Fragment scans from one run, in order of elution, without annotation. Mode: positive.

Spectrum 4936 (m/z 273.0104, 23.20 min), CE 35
Product m/z | Height
---: | ---:
254.9454 | 100
227.2209 | 37
245.0781 | 24
149.1887 | 16
263.8079 | 15
230.9362 | 11
213.2195 | 10
228.1951 | 10
258.2485 | 10
232.1118 | 9
217.1442 | 8
243.9584 | 7
121.1491 | 7
177.1891 | 7

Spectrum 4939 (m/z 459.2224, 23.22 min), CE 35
Product m/z | Height
---: | ---:
441.2255 | 100
415.1312 | 83
306.2860 | 69
442.7810 | 49
307.1767 | 34
432.3253 | 29
436.9839 | 28
211.0932 | 27
304.0844 | 24
413.3300 | 24
267.2094 | 18
411.2793 | 18
192.9739 | 18
311.0921 | 17

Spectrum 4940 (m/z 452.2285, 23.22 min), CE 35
Product m/z | Height
---: | ---:
288.1778 | 100
270.1014 | 44
144.0757 | 16
252.2211 | 4

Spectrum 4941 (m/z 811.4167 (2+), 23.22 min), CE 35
Product m/z | Height
---: | ---:
736.5738 | 100
679.7875 | 27
680.3929 | 25
737.4819 | 17
1164.5479 | 16
666.0894 | 13
1165.5479 | 11
788.5711 | 10
787.9080 | 9
1065.4622 | 8
793.1805 | 8
681.0563 | 8
723.2212 | 8
722.3950 | 7

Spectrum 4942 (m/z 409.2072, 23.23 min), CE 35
Product m/z | Height
---: | ---:
391.0022 | 100
395.0493 | 33
394.0221 | 30
246.9873 | 25
381.3201 | 21
372.4379 | 21
362.8641 | 17
337.1851 | 17
385.7510 | 16
327.1244 | 16
352.9929 | 15
201.0345 | 14
404.0864 | 14
291.1592 | 13

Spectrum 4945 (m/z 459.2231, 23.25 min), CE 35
Product m/z | Height
---: | ---:
306.2022 | 100
441.1965 | 82
415.1416 | 53
307.1513 | 37
399.1521 | 29
430.8840 | 25
443.0622 | 25
344.9571 | 23
442.3917 | 21
288.2664 | 19
193.1815 | 18
323.2079 | 18
444.0854 | 17
296.9160 | 16

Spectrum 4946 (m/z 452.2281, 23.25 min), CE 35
Product m/z | Height
---: | ---:
288.1509 | 100
270.1816 | 48
144.1847 | 18
252.2093 | 4

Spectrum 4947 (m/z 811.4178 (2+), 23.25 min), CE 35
Product m/z | Height
---: | ---:
737.0301 | 100
736.3198 | 88
680.1164 | 83
788.0933 | 30
1164.5961 | 26
987.6047 | 23
666.0679 | 20
1165.5308 | 15
722.4556 | 14
793.0320 | 13
1042.4634 | 12
681.0836 | 12
1065.5022 | 11
1221.6364 | 11

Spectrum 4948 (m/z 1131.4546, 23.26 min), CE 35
Product m/z | Height
---: | ---:
1063.8105 | 100
513.3187 | 83
654.1928 | 78
432.2628 | 74
492.1430 | 73
969.0165 | 62
807.0991 | 56
757.2150 | 56
1099.3730 | 53
480.1713 | 53
847.1339 | 38
523.2605 | 37
951.2987 | 36
729.1659 | 36

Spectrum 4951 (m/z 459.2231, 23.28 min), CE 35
Product m/z | Height
---: | ---:
306.1988 | 100
441.3042 | 43
442.9363 | 22
413.0761 | 15
444.0477 | 14
415.1120 | 13
429.2115 | 9
288.2805 | 8
307.3224 | 8
431.2227 | 8
445.1635 | 7
210.9338 | 7
285.0352 | 6
411.2636 | 6

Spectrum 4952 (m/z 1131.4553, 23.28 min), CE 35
Product m/z | Height
---: | ---:
969.2844 | 100
1099.4875 | 62
937.2742 | 61
757.6904 | 58
492.3708 | 50
1113.6737 | 47
684.0016 | 38
1115.4259 | 37
491.2215 | 33
935.2256 | 33
693.3047 | 28
789.4545 | 26
774.9955 | 26
634.3881 | 23

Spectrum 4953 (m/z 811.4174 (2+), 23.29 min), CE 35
Product m/z | Height
---: | ---:
737.0173 | 100
736.3076 | 92
987.6545 | 66
679.8914 | 46
680.5732 | 43
1164.5261 | 30
788.0679 | 28
1042.3641 | 24
1043.0876 | 20
665.9995 | 18
722.6876 | 18
988.3935 | 18
1165.4977 | 17
799.1404 | 16

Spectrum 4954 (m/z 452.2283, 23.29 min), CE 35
Product m/z | Height
---: | ---:
288.1514 | 100
270.0978 | 46
144.0760 | 15
252.2632 | 3

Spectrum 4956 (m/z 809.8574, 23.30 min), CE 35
Product m/z | Height
---: | ---:
736.3190 | 100
679.8122 | 50
787.9508 | 21
722.4029 | 21
665.9236 | 16
781.8491 | 8
279.1398 | 8
792.6753 | 7
794.5859 | 7
793.7292 | 7
757.6544 | 7
798.2960 | 7
727.4944 | 6
774.1430 | 5

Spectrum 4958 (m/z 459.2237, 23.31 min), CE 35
Product m/z | Height
---: | ---:
441.0495 | 100
306.2863 | 97
442.7996 | 93
288.0778 | 52
415.2523 | 51
423.2886 | 25
373.1176 | 21
211.0504 | 20
387.1396 | 18
427.5044 | 17
443.9233 | 15
174.9493 | 15
430.9893 | 14
428.1728 | 14

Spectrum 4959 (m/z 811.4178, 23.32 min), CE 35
Product m/z | Height
---: | ---:
736.6182 | 100
680.0659 | 54
737.5967 | 21
799.1098 | 14
782.4000 | 12
681.1216 | 11
788.5709 | 11
722.6602 | 11
801.8172 | 8
787.9035 | 7
793.2069 | 6
666.4871 | 6
727.8182 | 5
665.7464 | 5

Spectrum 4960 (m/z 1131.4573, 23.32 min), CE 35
Product m/z | Height
---: | ---:
1043.3972 | 100
492.2565 | 91
983.4639 | 70
608.3937 | 56
1099.4122 | 46
775.0101 | 46
749.6522 | 35
976.3704 | 34
500.0988 | 32
572.8068 | 28
368.9873 | 26
395.9070 | 23
1024.0066 | 22
583.4879 | 22

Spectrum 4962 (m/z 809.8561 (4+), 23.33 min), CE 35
Product m/z | Height
---: | ---:
987.0927 | 100
1042.0806 | 78
736.3433 | 57
679.8532 | 35
977.7759 | 29
1046.7896 | 23
1164.5610 | 20
1013.6873 | 15
787.8851 | 14
722.3304 | 14
1423.7180 | 14
1019.3594 | 13
949.2720 | 13
980.8994 | 12

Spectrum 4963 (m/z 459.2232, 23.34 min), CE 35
Product m/z | Height
---: | ---:
440.9941 | 100
306.1805 | 79
442.9712 | 43
288.2125 | 35
444.1297 | 30
441.8007 | 30
415.1423 | 28
436.0420 | 21
296.1014 | 15
285.0882 | 14
413.1307 | 13
371.0837 | 12
439.3088 | 11
431.1211 | 10

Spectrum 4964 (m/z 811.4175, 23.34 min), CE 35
Product m/z | Height
---: | ---:
736.4194 | 100
737.0430 | 94
680.0289 | 86
799.0801 | 36
788.1464 | 30
722.5855 | 17
793.1343 | 16
782.2374 | 14
666.5012 | 14
680.9847 | 14
801.7374 | 12
279.1678 | 11
794.9996 | 11
665.7719 | 10

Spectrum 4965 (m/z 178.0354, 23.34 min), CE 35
Product m/z | Height
---: | ---:
146.0397 | 100
160.0671 | 28
88.0796 | 25
168.9764 | 25
157.1675 | 17
145.0874 | 14
150.1111 | 8
166.1734 | 7
137.1665 | 6
132.0149 | 6
135.1533 | 3

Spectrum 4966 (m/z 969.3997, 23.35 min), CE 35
Product m/z | Height
---: | ---:
645.1662 | 100
807.2266 | 77
951.2678 | 73
937.4687 | 60
919.4067 | 46
806.4315 | 45
789.0555 | 43
775.2806 | 27
936.5297 | 24
757.3329 | 18
950.1533 | 15
492.1728 | 14
794.5519 | 12
695.4223 | 12

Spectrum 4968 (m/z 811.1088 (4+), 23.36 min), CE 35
Product m/z | Height
---: | ---:
736.6057 | 100
987.3381 | 93
1042.2852 | 63
679.8245 | 27
680.5917 | 25
988.2733 | 24
1043.2349 | 22
977.8481 | 22
788.0337 | 21
1046.9532 | 19
978.7455 | 19
799.2581 | 17
981.1309 | 17
798.6547 | 15

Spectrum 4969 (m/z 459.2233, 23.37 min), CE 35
Product m/z | Height
---: | ---:
441.1678 | 100
306.2114 | 84
443.0298 | 76
414.6653 | 32
431.3642 | 32
415.3434 | 31
385.2473 | 31
399.2178 | 26
288.1878 | 26
444.0831 | 25
373.3406 | 23
236.8643 | 23
369.1688 | 21
432.3612 | 20

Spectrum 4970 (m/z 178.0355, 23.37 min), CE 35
Product m/z | Height
---: | ---:
146.1236 | 100
160.0575 | 40
88.0318 | 25
168.8317 | 23
166.0244 | 23
136.0899 | 19
156.9335 | 15
150.0557 | 12
145.0794 | 11
132.1006 | 5
137.0329 | 4

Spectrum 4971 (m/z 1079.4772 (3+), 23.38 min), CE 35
Product m/z | Height
---: | ---:
1480.3525 | 100
1481.2058 | 35
1047.0051 | 35
1471.0864 | 28
1024.0242 | 25
1019.6550 | 22
1056.3463 | 19
986.9480 | 18
981.4271 | 17
1013.4241 | 17
1466.8387 | 17
1064.5605 | 16
1479.6659 | 13
1466.0573 | 13

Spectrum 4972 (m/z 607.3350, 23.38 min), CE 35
Product m/z | Height
---: | ---:
395.1945 | 100
396.3373 | 18
363.1281 | 8
589.0974 | 6
575.1522 | 3

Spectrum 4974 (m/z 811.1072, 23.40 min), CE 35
Product m/z | Height
---: | ---:
737.1656 | 100
736.3486 | 100
680.4670 | 60
679.8489 | 52
722.4855 | 33
798.8132 | 27
788.1580 | 26
665.8967 | 20
793.7073 | 17
799.4734 | 16
279.2097 | 14
782.0217 | 13
760.6996 | 13
792.6852 | 12

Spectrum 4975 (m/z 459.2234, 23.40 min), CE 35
Product m/z | Height
---: | ---:
443.0520 | 100
441.1602 | 50
423.4189 | 45
415.0581 | 35
189.1547 | 24
266.9836 | 23
306.3192 | 21
398.6810 | 20
371.2481 | 20
442.1151 | 18
399.4153 | 18
416.4751 | 16
432.4669 | 16
340.4196 | 14

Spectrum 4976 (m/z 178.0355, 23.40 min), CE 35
Product m/z | Height
---: | ---:
146.1270 | 100
160.0000 | 40
88.1156 | 33
157.1594 | 32
168.9804 | 24
150.1409 | 19
136.9162 | 16
132.0437 | 14
165.9213 | 12
122.0589 | 10
163.0848 | 6
121.0463 | 5
136.0885 | 5
135.0594 | 4

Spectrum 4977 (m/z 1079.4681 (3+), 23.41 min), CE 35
Product m/z | Height
---: | ---:
1479.9440 | 100
1480.8727 | 87
1046.9630 | 50
1064.5613 | 47
987.1705 | 43
1471.3910 | 38
1056.0908 | 26
1020.0293 | 26
1465.9307 | 23
1023.5952 | 23
981.0295 | 23
1019.1898 | 21
1024.3806 | 20
1041.0181 | 18

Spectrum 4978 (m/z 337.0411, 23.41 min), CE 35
Product m/z | Height
---: | ---:
320.9472 | 100
321.9926 | 12
318.2008 | 5
319.1355 | 4
253.1528 | 4
251.2184 | 4
309.0316 | 3

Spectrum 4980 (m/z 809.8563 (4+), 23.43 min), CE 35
Product m/z | Height
---: | ---:
987.0903 | 100
736.3411 | 92
1042.0841 | 66
679.7806 | 62
1164.6240 | 34
1046.7151 | 26
665.8414 | 24
977.8033 | 20
981.0461 | 20
1065.4858 | 17
787.6743 | 17
949.0825 | 13
793.1081 | 12
794.2373 | 12

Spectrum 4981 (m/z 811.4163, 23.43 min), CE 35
Product m/z | Height
---: | ---:
736.6307 | 100
680.0464 | 52
788.1544 | 21
737.5360 | 17
723.0370 | 11
798.9917 | 9
681.1550 | 8
727.6934 | 8
665.8078 | 7
666.5818 | 7
722.3284 | 6
793.1879 | 5
782.3453 | 5
801.4929 | 4

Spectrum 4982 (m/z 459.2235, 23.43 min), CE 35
Product m/z | Height
---: | ---:
442.4421 | 100
443.1662 | 99
441.1892 | 93
415.0905 | 75
444.0173 | 75
399.1497 | 49
427.8908 | 43
426.9905 | 39
430.3824 | 34
412.9485 | 34
431.2259 | 32
367.2451 | 26
423.3470 | 25
306.3584 | 23

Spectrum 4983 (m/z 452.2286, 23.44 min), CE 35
Product m/z | Height
---: | ---:
288.1244 | 100
270.1560 | 44
144.1002 | 20
252.2263 | 5

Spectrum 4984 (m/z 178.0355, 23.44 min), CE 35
Product m/z | Height
---: | ---:
146.1167 | 100
157.1548 | 30
160.0562 | 30
165.9861 | 21
168.8098 | 18
88.1167 | 17
150.1164 | 13
121.0532 | 10
145.1451 | 9
163.0911 | 9
137.1005 | 6
141.8400 | 4
134.1701 | 4
159.0026 | 4

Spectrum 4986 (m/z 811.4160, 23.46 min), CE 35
Product m/z | Height
---: | ---:
736.3596 | 100
737.0502 | 92
680.4819 | 51
679.8099 | 40
788.1417 | 33
666.0671 | 23
722.5453 | 22
799.0145 | 13
793.6542 | 13
801.8259 | 10
789.0569 | 10
727.7326 | 9
794.5048 | 8
723.6026 | 5

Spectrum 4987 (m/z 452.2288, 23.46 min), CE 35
Product m/z | Height
---: | ---:
288.1652 | 100
270.1439 | 46
144.0773 | 15
252.1779 | 4

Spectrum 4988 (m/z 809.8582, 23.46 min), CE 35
Product m/z | Height
---: | ---:
736.2789 | 100
679.7943 | 46
787.9933 | 19
665.8344 | 17
722.3835 | 15
727.5815 | 8
792.9960 | 7
308.2667 | 4
798.5610 | 4

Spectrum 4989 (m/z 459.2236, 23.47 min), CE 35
Product m/z | Height
---: | ---:
441.1427 | 100
442.9735 | 78
440.3492 | 29
415.0417 | 24
373.1615 | 24
444.0312 | 22
264.3101 | 21
423.2975 | 20
414.3419 | 20
371.1179 | 19
413.3139 | 18
429.1539 | 17
426.3209 | 15
405.0970 | 15

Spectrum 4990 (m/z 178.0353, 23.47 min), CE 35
Product m/z | Height
---: | ---:
146.1331 | 100
160.0716 | 38
157.0191 | 28
88.0272 | 17
145.0751 | 17
165.8754 | 17
121.1080 | 16
136.1537 | 12
135.1411 | 7
122.0148 | 7
95.1104 | 6
170.0080 | 6
97.1127 | 6
137.0731 | 5

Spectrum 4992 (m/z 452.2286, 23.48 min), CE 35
Product m/z | Height
---: | ---:
288.1246 | 100
270.1082 | 49
144.1447 | 16
252.2014 | 4

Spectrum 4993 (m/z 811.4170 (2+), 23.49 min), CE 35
Product m/z | Height
---: | ---:
736.6072 | 100
680.1370 | 49
737.4894 | 20
1164.5283 | 17
987.4805 | 15
722.5955 | 14
787.8507 | 13
788.5866 | 12
1165.5432 | 10
1065.5215 | 9
681.0947 | 9
1221.6682 | 8
666.4966 | 8
665.8012 | 7

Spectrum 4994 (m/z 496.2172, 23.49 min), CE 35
Product m/z | Height
---: | ---:
452.1681 | 100
288.1730 | 46
332.1716 | 42
270.1863 | 31
252.1589 | 12
314.1467 | 8
186.1134 | 3
234.2020 | 3

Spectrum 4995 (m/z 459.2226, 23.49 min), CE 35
Product m/z | Height
---: | ---:
443.0622 | 100
441.3122 | 61
398.9990 | 50
427.0220 | 44
288.2847 | 42
440.3460 | 40
373.0647 | 27
449.7610 | 27
432.2075 | 26
413.1071 | 24
445.1942 | 24
306.1067 | 22
255.1628 | 22
423.0756 | 21

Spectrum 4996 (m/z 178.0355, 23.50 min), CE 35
Product m/z | Height
---: | ---:
146.0964 | 100
169.1610 | 29
160.0218 | 26
88.1088 | 20
121.1069 | 14
145.0410 | 11
132.0112 | 10
121.9695 | 6
159.1586 | 5
149.0250 | 5
154.9885 | 4
137.1534 | 4
158.1110 | 3

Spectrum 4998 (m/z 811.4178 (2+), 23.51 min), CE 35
Product m/z | Height
---: | ---:
736.6415 | 100
680.5158 | 31
679.7986 | 29
788.1067 | 16
1164.5801 | 15
722.6446 | 14
737.5281 | 14
666.0703 | 13
987.5532 | 10
1165.5468 | 10
1065.4768 | 9
793.4887 | 8
1221.6624 | 7
1042.6272 | 5

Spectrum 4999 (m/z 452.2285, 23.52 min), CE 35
Product m/z | Height
---: | ---:
288.1744 | 100
270.2068 | 46
144.1120 | 16
252.1502 | 5

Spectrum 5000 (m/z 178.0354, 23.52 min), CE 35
Product m/z | Height
---: | ---:
146.1235 | 100
157.1579 | 25
160.1705 | 21
121.0917 | 16
150.1325 | 12
137.1392 | 11
145.1109 | 10
88.0989 | 10
122.0832 | 9
161.8219 | 5
163.0817 | 4
85.0884 | 4
95.0157 | 4

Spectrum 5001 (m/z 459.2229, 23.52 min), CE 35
Product m/z | Height
---: | ---:
441.0371 | 100
443.0577 | 79
288.1525 | 54
306.2832 | 39
397.2634 | 36
443.9947 | 36
399.1690 | 34
442.0561 | 33
440.2958 | 22
427.2486 | 22
400.0877 | 18
449.7017 | 15
270.0671 | 14
431.7854 | 13

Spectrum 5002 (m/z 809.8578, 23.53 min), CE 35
Product m/z | Height
---: | ---:
736.3148 | 100
679.8621 | 60
787.9630 | 22
722.4442 | 16
665.8822 | 16
792.8787 | 9
727.6550 | 6
793.5046 | 3

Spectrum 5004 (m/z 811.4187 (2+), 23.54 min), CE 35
Product m/z | Height
---: | ---:
736.3825 | 100
737.0497 | 97
680.6152 | 51
679.8457 | 50
788.1385 | 31
1164.5748 | 27
722.7216 | 24
666.0880 | 19
1165.5471 | 17
1065.4852 | 12
987.5475 | 12
793.7380 | 11
801.7391 | 11
1221.5698 | 9

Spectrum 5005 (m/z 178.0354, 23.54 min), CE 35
Product m/z | Height
---: | ---:
146.0846 | 100
160.0188 | 47
157.0513 | 40
168.9435 | 35
88.1099 | 25
145.1228 | 19
132.0075 | 14
135.1477 | 12
136.0326 | 10
136.9815 | 9
132.9612 | 9
150.1684 | 6
107.1195 | 5
169.9286 | 5

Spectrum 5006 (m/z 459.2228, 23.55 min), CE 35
Product m/z | Height
---: | ---:
443.0084 | 100
441.1920 | 96
306.2254 | 49
397.1955 | 34
431.2514 | 32
357.4359 | 30
444.0883 | 25
398.9530 | 25
441.9854 | 24
414.9571 | 24
413.1038 | 23
450.9473 | 19
288.2649 | 18
426.8950 | 17

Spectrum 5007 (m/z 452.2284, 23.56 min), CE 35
Product m/z | Height
---: | ---:
288.1375 | 100
270.2015 | 42
144.1102 | 14
252.2224 | 3

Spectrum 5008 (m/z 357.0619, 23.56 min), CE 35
Product m/z | Height
---: | ---:
339.0156 | 100
340.9634 | 12
325.0513 | 10

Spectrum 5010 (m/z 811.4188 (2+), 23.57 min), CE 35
Product m/z | Height
---: | ---:
736.5843 | 100
680.4838 | 30
679.8753 | 26
737.5424 | 20
1164.5144 | 17
1165.4927 | 11
787.8412 | 11
788.6082 | 10
666.5477 | 9
722.6441 | 8
665.7899 | 7
1065.4905 | 7
1221.5645 | 7
793.2103 | 7

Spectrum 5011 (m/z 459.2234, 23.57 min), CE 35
Product m/z | Height
---: | ---:
442.8083 | 100
441.0630 | 99
306.1996 | 62
427.0230 | 41
288.2315 | 35
399.1459 | 31
444.2229 | 28
400.8675 | 28
412.8679 | 23
368.2561 | 18
414.8969 | 18
428.7460 | 15
431.1114 | 15
369.2755 | 14

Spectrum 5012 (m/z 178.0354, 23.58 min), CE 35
Product m/z | Height
---: | ---:
146.0280 | 100
160.0444 | 31
145.0873 | 19
165.8993 | 16
157.1663 | 14
121.1412 | 13
137.0471 | 7
136.1361 | 7
150.0199 | 7
122.0899 | 6
124.9321 | 6
134.1511 | 6
148.0593 | 5
162.9805 | 4

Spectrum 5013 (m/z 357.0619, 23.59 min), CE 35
Product m/z | Height
---: | ---:
339.0383 | 100
340.9739 | 13
325.0395 | 11

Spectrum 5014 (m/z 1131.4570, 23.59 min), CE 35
Product m/z | Height
---: | ---:
1099.2268 | 100
937.2576 | 90
807.3224 | 70
775.1545 | 68
969.2560 | 64
613.1879 | 48
1087.7302 | 38
1037.7938 | 35
976.4812 | 31
814.3835 | 27
645.3286 | 27
1098.4268 | 23
1110.0093 | 21
757.4125 | 21

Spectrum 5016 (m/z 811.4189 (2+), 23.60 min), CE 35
Product m/z | Height
---: | ---:
736.3621 | 100
737.0491 | 93
680.5936 | 56
679.8978 | 49
788.0609 | 27
1164.5474 | 26
1165.5514 | 24
666.0179 | 24
722.6276 | 18
1221.5529 | 14
1065.4713 | 14
793.2319 | 12
789.0383 | 10
727.6395 | 9

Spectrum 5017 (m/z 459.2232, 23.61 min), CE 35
Product m/z | Height
---: | ---:
441.2999 | 100
440.2995 | 80
288.2473 | 73
306.1167 | 67
443.1179 | 49
443.9409 | 43
175.1040 | 39
353.0610 | 30
413.1371 | 23
430.1253 | 22
442.0768 | 22
411.9896 | 22
378.9218 | 21
304.2516 | 20

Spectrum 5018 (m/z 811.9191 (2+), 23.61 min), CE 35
Product m/z | Height
---: | ---:
736.9698 | 100
680.3487 | 42
788.5012 | 18
1165.5671 | 13
681.0695 | 12
722.8280 | 9
666.4104 | 8
793.7468 | 8
1066.4807 | 7
802.2441 | 7
738.0315 | 7
1164.6648 | 6
728.2534 | 6
1166.5186 | 5

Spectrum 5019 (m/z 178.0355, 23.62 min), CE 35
Product m/z | Height
---: | ---:
146.0590 | 100
160.1140 | 55
157.0816 | 28
88.0860 | 23
132.1708 | 8
146.8497 | 8
137.1499 | 8
148.1858 | 4
158.1231 | 4
133.8937 | 4
109.0502 | 4
96.0496 | 3

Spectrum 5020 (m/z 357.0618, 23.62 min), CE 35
Product m/z | Height
---: | ---:
339.0466 | 100
340.9561 | 14
325.1096 | 10

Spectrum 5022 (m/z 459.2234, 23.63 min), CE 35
Product m/z | Height
---: | ---:
442.8611 | 100
288.3063 | 94
441.2155 | 79
306.2013 | 55
192.9096 | 29
444.0149 | 28
415.3270 | 22
416.2053 | 18
428.9132 | 18
457.4261 | 18
295.1796 | 17
373.3593 | 16
307.2292 | 16
413.3412 | 16

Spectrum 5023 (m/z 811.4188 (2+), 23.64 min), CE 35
Product m/z | Height
---: | ---:
736.5916 | 100
680.1008 | 49
788.1918 | 20
1164.5696 | 18
737.4981 | 18
666.0505 | 14
722.6122 | 12
1165.5592 | 10
681.0358 | 9
1065.4631 | 8
793.2012 | 8
789.1180 | 7
801.7849 | 7
1221.6055 | 6

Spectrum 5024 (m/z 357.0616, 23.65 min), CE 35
Product m/z | Height
---: | ---:
339.0292 | 100
340.9283 | 14
325.0545 | 11

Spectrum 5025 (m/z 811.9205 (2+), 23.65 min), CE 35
Product m/z | Height
---: | ---:
736.7867 | 100
680.2874 | 47
737.5441 | 45
681.0048 | 19
1165.5511 | 18
788.3825 | 17
666.2167 | 13
793.6768 | 12
722.8653 | 11
1164.6794 | 9
1222.6296 | 8
1066.4937 | 8
789.0151 | 7
1166.6001 | 7

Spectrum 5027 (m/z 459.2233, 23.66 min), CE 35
Product m/z | Height
---: | ---:
175.2152 | 100
193.0343 | 23
211.1291 | 11
441.2979 | 9
440.5066 | 8
306.2495 | 6
288.2020 | 5
423.2321 | 3

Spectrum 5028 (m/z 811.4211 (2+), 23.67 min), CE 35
Product m/z | Height
---: | ---:
737.0236 | 100
736.3108 | 92
680.1030 | 79
788.1550 | 34
1164.5745 | 24
722.5394 | 19
1165.5590 | 18
665.8725 | 16
666.6072 | 13
1065.5167 | 12
681.1501 | 12
789.1636 | 10
1221.5858 | 9
793.9844 | 8

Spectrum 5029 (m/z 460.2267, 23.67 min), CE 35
Product m/z | Height
---: | ---:
441.9646 | 100
428.9366 | 22
443.8943 | 16
426.9897 | 7
413.0259 | 6
445.0692 | 3

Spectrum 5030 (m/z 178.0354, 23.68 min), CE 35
Product m/z | Height
---: | ---:
157.0476 | 100
168.9751 | 79
122.0612 | 56
159.9860 | 53
87.9768 | 43
136.1673 | 38
121.0495 | 30
108.1235 | 23
149.0128 | 21
150.0498 | 20
137.0314 | 19
107.1217 | 18
132.9993 | 15
163.0570 | 13

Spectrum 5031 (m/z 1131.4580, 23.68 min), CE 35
Product m/z | Height
---: | ---:
775.2742 | 100
807.3073 | 95
613.2867 | 83
1099.3308 | 58
937.2740 | 31
645.1465 | 31
976.2823 | 24
489.9830 | 19
1028.4613 | 15
969.4755 | 12
684.2753 | 12
757.1741 | 12
1077.0574 | 12
739.5104 | 11

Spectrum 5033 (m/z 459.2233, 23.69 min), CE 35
Product m/z | Height
---: | ---:
193.0347 | 100
440.9792 | 99
288.2910 | 51
211.1838 | 40
306.1537 | 30
440.1203 | 21
270.2388 | 13
422.9143 | 12
398.9317 | 11
443.0461 | 11
307.2090 | 11
311.3290 | 9
413.3117 | 9
442.2109 | 9

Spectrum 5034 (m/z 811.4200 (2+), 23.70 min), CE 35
Product m/z | Height
---: | ---:
737.0344 | 100
736.3050 | 92
680.0556 | 78
1164.5610 | 27
788.1185 | 26
666.0814 | 20
722.6873 | 19
681.0477 | 18
1165.5458 | 17
1065.6028 | 13
1221.6429 | 11
801.7201 | 11
793.6553 | 10
789.0057 | 8

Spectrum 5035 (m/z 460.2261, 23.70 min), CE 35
Product m/z | Height
---: | ---:
441.9266 | 100
429.1278 | 15
443.9948 | 15
426.9825 | 7
415.9680 | 3
445.0331 | 3

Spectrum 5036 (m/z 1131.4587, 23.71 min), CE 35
Product m/z | Height
---: | ---:
775.3046 | 100
807.2458 | 75
613.2103 | 51
937.3292 | 38
1099.1228 | 25
645.2014 | 16
969.3169 | 16
814.2461 | 12
976.1405 | 11
1092.9894 | 10
609.0560 | 10
919.2959 | 9
595.3902 | 9
892.4628 | 8

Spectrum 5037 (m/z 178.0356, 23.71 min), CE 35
Product m/z | Height
---: | ---:
146.0415 | 100
160.0870 | 46
169.0744 | 34
144.9502 | 22
88.1004 | 16
122.0973 | 13
150.1394 | 13
137.0386 | 11
166.1159 | 9
132.0388 | 9
157.1417 | 7
132.9908 | 7
163.1485 | 4
121.0569 | 4

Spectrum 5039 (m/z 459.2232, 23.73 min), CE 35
Product m/z | Height
---: | ---:
440.9557 | 100
193.0137 | 69
442.9995 | 67
211.0645 | 57
306.3188 | 44
288.2278 | 34
192.1596 | 31
444.1012 | 28
132.9668 | 27
414.9148 | 22
427.0559 | 20
385.7392 | 16
450.4536 | 14
338.0118 | 13

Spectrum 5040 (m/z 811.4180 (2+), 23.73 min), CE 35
Product m/z | Height
---: | ---:
736.5922 | 100
680.4871 | 32
679.8493 | 26
788.1138 | 19
737.4720 | 18
1164.5007 | 18
1165.5764 | 9
801.6833 | 8
723.0881 | 8
665.8292 | 8
722.3707 | 7
1221.5345 | 7
1065.5017 | 7
793.1417 | 7

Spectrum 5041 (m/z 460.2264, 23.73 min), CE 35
Product m/z | Height
---: | ---:
442.0499 | 100
428.9757 | 22
444.0186 | 19
176.1938 | 14
175.1334 | 11
427.0918 | 9
441.4304 | 7
413.1006 | 5

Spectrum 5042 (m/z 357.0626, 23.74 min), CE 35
Product m/z | Height
---: | ---:
339.0666 | 100
340.9527 | 15
325.1078 | 11

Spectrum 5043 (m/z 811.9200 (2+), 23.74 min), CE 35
Product m/z | Height
---: | ---:
736.8072 | 100
680.3403 | 51
737.5316 | 44
788.5813 | 21
1165.5800 | 20
681.1067 | 17
722.8668 | 13
666.5750 | 13
793.7641 | 10
1164.5713 | 9
1066.5215 | 9
1222.5736 | 7
802.2195 | 7
723.6097 | 7

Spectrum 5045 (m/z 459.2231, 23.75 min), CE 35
Product m/z | Height
---: | ---:
175.1115 | 100
193.0166 | 24
441.1284 | 11
211.1131 | 6
444.0019 | 4
415.1220 | 4

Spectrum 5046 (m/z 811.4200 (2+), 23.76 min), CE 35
Product m/z | Height
---: | ---:
736.6389 | 100
680.0928 | 45
788.1382 | 18
1164.6008 | 15
722.6533 | 14
737.5475 | 14
1165.5590 | 10
681.0223 | 9
1221.6581 | 8
801.8044 | 7
1065.4678 | 7
793.2412 | 7
665.7934 | 6
666.4635 | 6

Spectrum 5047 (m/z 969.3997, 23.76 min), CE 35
Product m/z | Height
---: | ---:
789.0895 | 100
644.9858 | 36
807.0935 | 33
951.2628 | 30
636.2209 | 18
950.6087 | 17
775.2060 | 15
757.2314 | 14
937.2996 | 12
919.3118 | 12
492.0502 | 10
936.4414 | 6
806.3395 | 6
654.1466 | 6

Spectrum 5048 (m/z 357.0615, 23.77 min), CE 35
Product m/z | Height
---: | ---:
339.0759 | 100
341.0335 | 14
325.0814 | 11

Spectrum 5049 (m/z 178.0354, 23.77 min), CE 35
Product m/z | Height
---: | ---:
146.0514 | 100
160.0914 | 40
168.7973 | 27
156.9973 | 22
145.0953 | 21
88.0348 | 19
121.1599 | 12
136.1648 | 12
170.0710 | 12
137.0993 | 8
161.9141 | 7
150.0216 | 7
122.1215 | 7
165.8138 | 6

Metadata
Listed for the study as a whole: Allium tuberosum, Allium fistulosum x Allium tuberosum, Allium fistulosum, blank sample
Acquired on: LTQ-FT (Thermo Fisher Scientific)
Sample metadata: organism: Allium tuberosum; cultivar: Kinumidori; tissue: leaf
Study: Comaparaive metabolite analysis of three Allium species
